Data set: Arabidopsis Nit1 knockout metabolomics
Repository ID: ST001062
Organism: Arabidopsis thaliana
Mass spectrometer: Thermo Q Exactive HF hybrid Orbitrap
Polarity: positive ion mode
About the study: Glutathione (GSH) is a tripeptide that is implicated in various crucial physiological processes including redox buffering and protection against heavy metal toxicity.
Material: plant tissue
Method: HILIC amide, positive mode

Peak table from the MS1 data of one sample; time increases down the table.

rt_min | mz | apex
0.06 | 61.040 | 1.4e6
0.08 | 61.040 | 1.4e6
0.12 | 92.037 | 1.2e6
0.12 | 88.076 | 3.6e6
0.18 | 61.040 | 1.4e6
0.21 | 118.065 | 1.7e6
0.23 | 61.040 | 1.4e6
0.27 | 118.065 | 1.8e6
0.33 | 88.076 | 3.6e6
0.34 | 61.040 | 1.5e6
0.36 | 61.040 | 1.4e6
0.37 | 88.076 | 3.6e6
0.38 | 61.040 | 1.3e6
0.39 | 118.065 | 1.6e6
0.41 | 61.040 | 1.4e6
0.42 | 118.065 | 1.8e6
0.43 | 100.076 | 9.5e6
0.43 | 88.076 | 3.7e6
0.45 | 118.065 | 1.8e6
0.48 | 61.040 | 1.4e6
0.48 | 92.037 | 1.3e6
0.48 | 146.064 | 3.6e6
0.53 | 100.076 | 9.2e6
0.53 | 61.040 | 1.4e6
0.56 | 146.064 | 3.6e6
0.56 | 92.037 | 1.2e6
0.57 | 144.982 | 2.9e6
0.58 | 88.076 | 3.8e6
0.60 | 146.064 | 3.4e6
0.62 | 88.076 | 3.7e6
0.66 | 118.065 | 1.7e6
0.67 | 146.064 | 3.2e6
0.67 | 61.040 | 1.3e6
0.70 | 100.076 | 9.2e6
0.70 | 158.027 | 3.8e6
0.70 | 88.076 | 3.7e6
0.72 | 146.064 | 3.3e6
0.73 | 118.065 | 1.8e6
0.73 | 61.040 | 1.6e6
0.76 | 118.065 | 1.7e6
0.78 | 158.027 | 3.5e6
0.78 | 61.040 | 1.4e6
0.79 | 118.065 | 1.7e6
0.80 | 100.076 | 9.3e6
0.80 | 163.133 | 2.2e6
0.80 | 61.040 | 1.4e6
0.82 | 146.064 | 3.3e6
0.82 | 92.037 | 1.3e6
0.85 | 118.065 | 1.8e6
0.86 | 680.481 | 5.8e6
0.86 | 610.185 | 2.6e6
0.86 | 708.513 | 1.1e6
0.87 | 608.526 | 1.4e6
0.88 | 518.369 | 1.2e6
0.89 | 163.133 | 2.1e6
0.90 | 279.159 | 5.1e6
0.90 | 364.270 | 3.4e6
0.90 | 347.243 | 1.4e6
0.91 | 227.201 | 2.2e6
0.91 | 231.159 | 1.2e6
0.92 | 88.076 | 3.5e6
0.94 | 236.113 | 2.7e6
0.94 | 160.076 | 1.4e6
0.95 | 228.196 | 5.3e6
0.95 | 187.127 | 5.1e6
0.95 | 244.191 | 3.9e6
0.95 | 208.170 | 1.6e6
0.95 | 209.154 | 1.1e6
0.96 | 158.154 | 4.5e6
0.96 | 192.139 | 1.8e6
0.96 | 247.227 | 1.7e6
0.96 | 310.311 | 1.6e6
0.96 | 502.317 | 1.3e6
0.96 | 202.144 | 1.2e6
0.97 | 118.065 | 1.7e6
0.97 | 176.071 | 1.3e6
0.97 | 217.107 | 4.1e6
0.97 | 234.134 | 1.9e6
0.97 | 332.280 | 1.2e6
0.98 | 205.098 | 2.2e6
0.98 | 177.149 | 1.8e6
0.98 | 352.322 | 1.2e6
1.00 | 191.082 | 6.4e6
1.00 | 336.327 | 2.7e6
1.01 | 131.107 | 8.2e6
1.01 | 73.065 | 5.8e6
1.01 | 258.134 | 3.0e6
1.01 | 554.515 | 1.3e6
1.01 | 117.091 | 1.3e6
1.02 | 180.160 | 3.6e6
1.02 | 201.048 | 1.7e6
1.02 | 107.070 | 1.6e6
1.03 | 184.133 | 1.9e6
1.03 | 266.152 | 1.4e6
1.03 | 250.178 | 1.4e6
1.05 | 239.128 | 4.5e6
1.05 | 214.180 | 3.7e6
1.05 | 256.155 | 2.6e6
1.05 | 146.060 | 1.1e6
1.05 | 166.144 | 9.7e6
